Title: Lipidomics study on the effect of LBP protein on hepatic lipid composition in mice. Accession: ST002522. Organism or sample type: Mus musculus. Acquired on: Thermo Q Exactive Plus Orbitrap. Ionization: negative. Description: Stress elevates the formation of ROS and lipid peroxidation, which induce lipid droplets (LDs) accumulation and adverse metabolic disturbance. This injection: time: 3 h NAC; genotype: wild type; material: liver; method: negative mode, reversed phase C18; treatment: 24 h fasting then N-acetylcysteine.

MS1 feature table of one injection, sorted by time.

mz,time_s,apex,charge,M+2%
361.2384,78,4.7e5,1,-
356.9140,78,1.9e5,1,13
291.1969,78,5.1e4,-,-
313.2383,80,8.7e5,1,-
309.2071,80,4.8e5,1,-
213.1492,80,4.4e5,1,-
432.2968,80,3.3e5,1,-
243.1963,80,3.3e5,1,-
664.0657,80,9.3e4,-,-
384.2214,80,7.9e4,-,-
243.1600,80,6.9e4,-,-
482.3128,80,6.0e4,1,-
643.2894,81,5.4e5,1,-
225.1856,81,1.3e5,-,-
534.2839,81,6.7e4,-,-
703.2509,81,5.7e4,-,-
311.1685,82,4.2e5,1,-
414.2862,82,8.3e4,-,-
1122.3776,82,6.3e4,-,-
265.1233,84,3.7e5,1,-
610.3158,84,3.4e5,1,-
432.2214,84,1.3e5,-,-
279.1964,84,8.9e4,-,-
687.2762,84,8.3e4,1,-
200.8583,84,5.4e4,-,-
586.3158,85,5.6e5,1,7
440.3020,85,1.8e5,-,-
294.0928,85,1.1e5,-,-
421.2262,85,8.9e4,-,-
353.2001,85,5.2e4,-,-
270.0927,85,5.0e4,-,-
595.2897,86,8.5e5,1,7
458.3124,86,7.0e5,1,5
536.2992,86,6.5e5,1,-
269.2121,86,6.4e5,1,-
645.3050,86,2.8e5,-,-
251.2014,86,1.8e5,-,-
360.2213,86,1.6e5,-,-
277.1442,86,9.2e4,-,-
339.0902,86,8.2e4,-,-
661.2846,86,6.0e4,-,-
327.1629,86,5.8e4,-,-
696.2924,88,6.0e5,1,-
215.1648,88,5.5e5,-,-
522.2625,88,5.2e5,1,-
410.2369,88,4.8e5,-,-
498.2630,88,4.4e5,-,-
437.2908,88,4.2e5,-,-
555.2731,88,4.0e5,-,-
337.2385,88,2.7e5,-,-
764.2800,88,2.2e5,-,-
481.2574,88,1.8e5,-,-
307.1528,88,1.7e5,-,-
547.3061,88,1.2e5,-,-
363.2544,88,1.1e5,-,-
251.1651,89,5.9e5,-,-
233.1544,89,2.9e5,-,-
531.2733,89,2.7e5,-,-
726.3088,89,2.7e5,-,-
285.2071,89,2.6e5,-,-
495.2520,89,2.3e5,-,-
691.3396,89,1.8e5,-,-
265.1807,89,1.4e5,-,-
501.3007,89,1.3e5,-,-
748.3060,89,1.2e5,-,-
612.3896,91,7.4e5,-,-
612.2838,91,6.2e5,-,-
602.3038,91,2.1e5,-,-
416.3021,91,1.9e5,-,-
621.3040,92,7.9e5,1,-
227.2012,92,3.9e5,-,-
686.3314,93,6.9e5,1,-
474.2629,93,6.6e5,1,-
608.2412,93,4.2e5,-,-
341.1791,93,2.7e5,-,-
395.1530,95,7.2e5,-,-
283.1914,95,6.9e5,-,-
301.2251,95,5.3e5,-,-
653.3017,95,3.0e5,-,-
478.2937,96,3.7e5,-,-
1017.5975,96,3.5e5,-,-
297.2070,96,3.3e5,-,-
768.3487,96,2.5e5,-,-
623.1962,96,2.2e5,-,-
460.3279,97,8.1e5,-,-
571.2889,97,6.9e5,-,-
1107.6630,97,6.8e5,1,-
524.0588,97,3.0e5,-,-
253.2172,97,3.0e5,-,-
524.3153,99,8.1e5,-,-
552.2734,99,8.0e5,-,-
419.1534,99,7.9e5,1,-
271.2279,99,6.0e5,-,-
1025.5649,99,4.9e5,-,-
600.2036,99,3.2e5,-,-
455.2653,100,6.5e5,-,-
303.2327,100,5.8e5,-,-
301.2181,100,4.2e5,-,-
1019.6124,101,6.1e5,1,-
243.0621,101,2.3e5,-,-
350.1190,101,2.2e5,-,-
632.3192,103,9.1e5,1,-
468.3332,103,6.7e5,-,-
1133.6748,103,4.8e5,-,-
345.2434,103,4.8e5,-,-
528.2729,103,2.7e5,-,-
568.2674,104,5.3e5,-,-
355.1948,104,4.8e5,-,-
995.6119,104,4.0e5,-,-
597.3061,104,3.7e5,-,-
554.3260,104,3.1e5,-,-
321.2434,104,2.6e5,-,-
1001.5647,104,2.5e5,-,-
526.3153,105,8.9e5,-,-
535.3047,106,2.4e5,-,-
529.3314,106,1.8e5,-,-
512.3589,108,1.9e5,-,-
658.3353,108,1.7e5,-,-
1046.6300,108,1.6e5,-,-
682.3342,108,1.3e5,-,-
243.1963,109,6.1e5,1,-
544.2658,109,5.0e5,-,-
438.2625,111,2.7e5,-,-
323.2591,111,1.2e5,-,-
489.2777,112,9.1e5,1,-
473.2825,112,5.5e5,1,-
293.2122,112,5.2e5,-,-
548.3349,112,3.3e5,1,-
555.3475,112,2.3e5,-,-
505.2958,112,1.9e5,-,-
329.2485,112,1.6e5,-,-
201.1128,112,1.2e5,-,-
612.2550,112,9.1e4,-,-
423.2521,113,3.1e5,-,-
594.2820,113,3.0e5,1,-
653.2265,113,2.4e5,-,-
249.9776,113,8.9e4,-,-
347.2592,115,2.5e5,-,-
601.3544,115,1.9e5,-,-
464.2786,116,4.0e5,-,-
1021.6278,116,3.2e5,1,40
1059.6644,116,2.8e5,-,-
971.6118,116,2.3e5,1,-
555.3116,116,1.7e5,-,-
607.2375,117,2.0e5,-,-
431.2648,117,1.9e5,-,-
676.3068,117,1.8e5,-,-
337.1998,117,1.6e5,-,-
1111.6907,117,1.3e5,-,-
391.2259,117,1.2e5,-,-
654.3087,119,2.6e5,-,-
400.3434,119,1.3e5,-,-
483.2905,120,5.3e5,1,-
277.1227,120,4.4e5,-,-
485.3060,120,4.3e5,-,-
670.2899,120,3.8e5,1,-
584.3208,120,3.7e5,-,-
1530.9930,120,3.6e5,1,-
1103.6519,120,3.4e5,1,-
540.1060,120,3.0e5,-,-
540.5661,120,2.5e5,-,-
939.6668,120,2.1e5,-,-
1060.6683,120,2.0e5,-,-
497.2883,120,1.8e5,-,-
583.3376,120,1.2e5,-,-
352.1341,120,1.1e5,-,-
445.3368,121,3.8e5,-,-
540.5572,121,3.5e5,-,-
487.2908,121,2.9e5,-,-
624.2940,121,2.6e5,-,-
327.2541,121,2.1e5,-,-
449.2685,121,1.8e5,-,-
422.2672,121,1.5e5,-,-
511.3217,123,4.2e5,-,-
457.2809,123,3.7e5,-,-
573.3906,123,3.5e5,-,-
965.6828,123,3.3e5,1,-
363.2153,123,2.8e5,-,-
426.3587,123,2.1e5,-,-
395.1529,123,2.0e5,-,-
1557.0105,123,1.3e5,1,-
1129.6667,123,1.2e5,-,-
309.2070,123,1.0e5,-,-
378.1504,124,2.3e5,-,-
336.2545,124,1.5e5,-,-
520.2660,125,7.2e5,1,-
299.2591,125,3.4e5,-,-
488.3593,125,2.8e5,1,-
905.5638,125,2.2e5,-,-
424.3428,125,1.4e5,-,-
1087.6954,127,4.5e5,1,-
610.3366,127,3.6e5,1,-
447.2752,127,2.1e5,-,-
640.3473,127,1.9e5,-,-
498.2907,127,1.6e5,-,-
705.4902,127,1.2e5,-,-
634.3341,128,5.2e5,-,-
499.2873,128,3.7e5,-,-
452.3079,128,2.9e5,-,-
349.1110,128,2.5e5,-,-
531.3469,128,1.8e5,-,-
1041.6146,128,1.5e5,-,-
965.6097,128,1.4e5,-,-
953.5623,128,1.1e5,-,-
582.2369,128,1.0e5,-,-
546.1918,128,1.0e5,-,-
390.2683,130,6.2e5,-,-
999.6429,130,6.1e5,1,17
931.5789,130,3.7e5,-,-
577.3536,130,2.4e5,-,-
514.3749,130,2.3e5,-,-
811.5336,130,2.2e5,-,-
307.2642,130,1.9e5,-,-
485.3381,130,1.6e5,-,-
257.2120,130,1.5e5,-,-
437.2466,130,1.4e5,-,-
325.2749,130,1.4e5,-,-
552.2029,130,1.4e5,-,-
506.2894,130,1.3e5,-,-
484.1918,130,1.1e5,-,-
496.3640,131,3.3e5,-,-
489.2782,131,3.0e5,-,-
500.1869,131,1.5e5,-,-
642.3788,131,1.2e5,-,-
536.2983,131,9.0e4,-,-
544.2673,131,7.2e4,-,-
375.1267,132,2.6e5,1,-
501.1941,132,2.2e5,1,-
458.3486,132,1.2e5,-,-
702.3210,132,8.4e4,-,-
420.1245,132,6.8e4,-,-
795.2743,134,5.3e5,1,15
478.2533,134,3.6e5,-,-
464.3143,134,3.3e5,1,-
957.5917,134,3.2e5,1,-
578.2195,134,2.1e5,1,-
608.2535,134,1.8e5,-,-
478.3460,134,1.7e5,-,-
592.3240,134,1.2e5,-,-
979.5777,134,1.1e5,-,-
676.2389,134,9.8e4,-,-
598.3368,134,9.1e4,-,-
697.3570,134,9.0e4,-,-
243.1599,134,7.4e4,-,-
291.0411,134,6.5e4,-,-
407.2566,135,8.8e5,1,-
614.2703,135,2.1e5,-,-
350.2699,135,2.0e5,-,-
476.1875,135,1.2e5,-,-
267.1965,135,6.8e4,-,-
569.2711,135,5.6e4,-,-
557.3628,136,2.1e5,1,-
671.3570,136,1.2e5,-,-
568.3262,136,9.5e4,-,-
321.2434,136,9.4e4,-,-
682.2570,136,9.2e4,-,-
522.1925,136,7.2e4,-,-
451.2685,136,7.0e4,-,-
595.3413,136,5.7e4,-,-
603.3701,138,2.5e5,1,-
717.3459,138,2.1e5,1,-
477.1947,138,2.0e5,-,-
325.1111,138,1.5e5,-,-
593.3399,138,1.2e5,-,-
354.1138,138,1.2e5,-,-
475.2875,138,1.2e5,-,-
221.1179,138,8.0e4,-,-
624.3520,138,7.7e4,-,-
267.0733,138,5.6e4,-,-
504.3096,139,8.0e5,1,-
526.3523,139,6.1e5,1,-
361.1327,139,4.9e5,1,-
655.4221,139,4.4e5,1,-
701.4275,139,2.2e5,1,-
494.3254,139,1.5e5,-,-
467.1956,139,1.5e5,1,-
407.1384,139,1.2e5,-,-
653.4067,139,1.0e5,-,-
691.3987,139,9.3e4,-,-
434.2748,139,8.4e4,-,-
915.5844,139,8.3e4,1,-
763.5328,139,8.2e4,-,-
1124.3755,139,7.9e4,-,-
399.1273,139,6.8e4,-,-
490.3304,139,5.9e4,-,-
228.1601,139,5.3e4,-,-
413.2466,139,5.1e4,-,-
739.5340,140,1.6e5,1,-
425.1424,140,1.3e5,-,-
594.3427,140,1.2e5,-,-
325.2173,140,8.5e4,-,-
368.2804,140,7.2e4,-,-
957.6362,140,6.8e4,-,-
223.0972,140,6.0e4,-,-
536.2082,140,6.0e4,-,-
504.2712,142,5.0e5,1,-
806.4654,142,1.5e5,1,-
433.2723,142,1.4e5,-,-
508.3043,142,8.6e4,-,-
657.4923,142,7.8e4,-,-
640.2465,142,6.5e4,-,-
633.3581,142,5.2e4,-,-
439.2622,142,5.1e4,-,-
498.1926,143,3.4e5,1,-
765.5487,143,1.1e5,1,-
469.2385,143,8.9e4,-,-
622.3347,143,8.2e4,-,-
418.2962,143,8.1e4,-,-
618.3778,143,7.3e4,1,-
873.5776,143,6.7e4,-,-
672.3073,143,6.5e4,-,-
657.4286,143,6.2e4,-,-
931.6190,143,5.9e4,-,-
434.1982,143,5.9e4,-,-
552.3675,144,5.5e5,1,8
783.5211,144,3.3e5,1,-
714.5368,144,2.7e5,-,-
380.1295,144,1.8e5,1,-
399.2751,144,1.7e5,1,-
410.2727,144,1.3e5,1,-
450.2909,144,1.2e5,-,-
488.1643,144,9.8e4,-,-
469.1899,144,9.5e4,-,-
473.2828,144,9.0e4,-,-
451.2002,144,8.2e4,1,-
389.2462,144,7.9e4,-,-
782.5233,144,7.8e4,-,-
897.4983,144,7.5e4,1,-
349.1323,144,6.9e4,-,-
521.2636,144,5.7e4,-,-
441.2433,144,5.3e4,-,-
514.2839,144,5.3e4,-,-
451.2862,146,5.1e5,-,-
409.2777,146,1.8e5,-,-
427.2670,146,1.5e5,1,-
572.2588,146,1.3e5,1,-
800.5108,146,1.3e5,1,-
566.2420,146,8.9e4,1,-
208.0645,146,6.8e4,-,-
851.5088,146,6.6e4,1,-
503.2101,146,6.3e4,-,-
450.1931,146,6.1e4,-,-
523.2977,147,7.1e5,1,19
487.3211,147,5.5e5,1,-
580.3626,147,2.7e5,1,-
396.1245,147,2.4e5,1,-
849.5840,147,1.5e5,1,-
417.1376,147,1.4e5,1,-
534.2815,147,1.3e5,-,-
573.3144,147,1.2e5,1,31
251.2015,147,9.4e4,-,-
754.4117,147,9.1e4,1,-
572.3384,147,8.5e4,1,-
633.4918,147,8.4e4,-,-
899.5928,147,7.9e4,1,-
551.3193,147,7.5e4,-,-
508.2134,147,6.9e4,-,-
339.2153,147,6.8e4,-,-
531.1501,147,5.5e4,-,-
435.2885,147,5.4e4,-,-
301.2171,148,7.9e5,1,-
530.2862,148,4.7e5,1,-
446.1401,148,4.1e5,1,-
697.3200,148,2.1e5,-,-
583.3429,148,2.1e5,1,-
399.1477,148,1.5e5,1,-
312.2544,148,1.1e5,-,-
444.3121,148,1.1e5,-,-
652.3434,148,7.1e4,1,-
537.3364,148,6.9e4,-,-
304.9139,148,6.8e4,-,-
592.2600,148,6.5e4,-,-
369.2045,148,6.5e4,-,-
651.3309,148,6.1e4,-,-
562.2251,148,5.7e4,-,-
601.3135,150,2.0e5,-,-
430.1453,150,1.8e5,1,-
702.3593,150,1.1e5,1,-
462.2607,150,7.3e4,-,-
645.3101,150,5.6e4,-,-
660.2463,150,5.4e4,-,-
598.2746,151,1.1e5,-,-
597.3582,151,7.0e4,-,-
666.2618,151,6.8e4,-,-
492.3096,152,2.3e5,1,-
248.9605,154,8.6e4,-,-
723.3352,154,7.8e4,1,-
694.4301,154,7.3e4,-,-
875.6005,154,5.5e4,1,-
550.3172,155,2.8e5,-,-
576.3325,155,2.0e5,1,-
678.3599,155,1.4e5,1,-
464.3146,155,1.4e5,1,-
489.3083,155,1.2e5,1,-
378.9182,155,1.1e5,-,-
538.3520,155,9.6e4,-,-
242.9432,155,9.5e4,-,-
662.3660,155,8.3e4,-,-
659.5074,155,7.8e4,1,-
446.9055,155,7.2e4,-,-
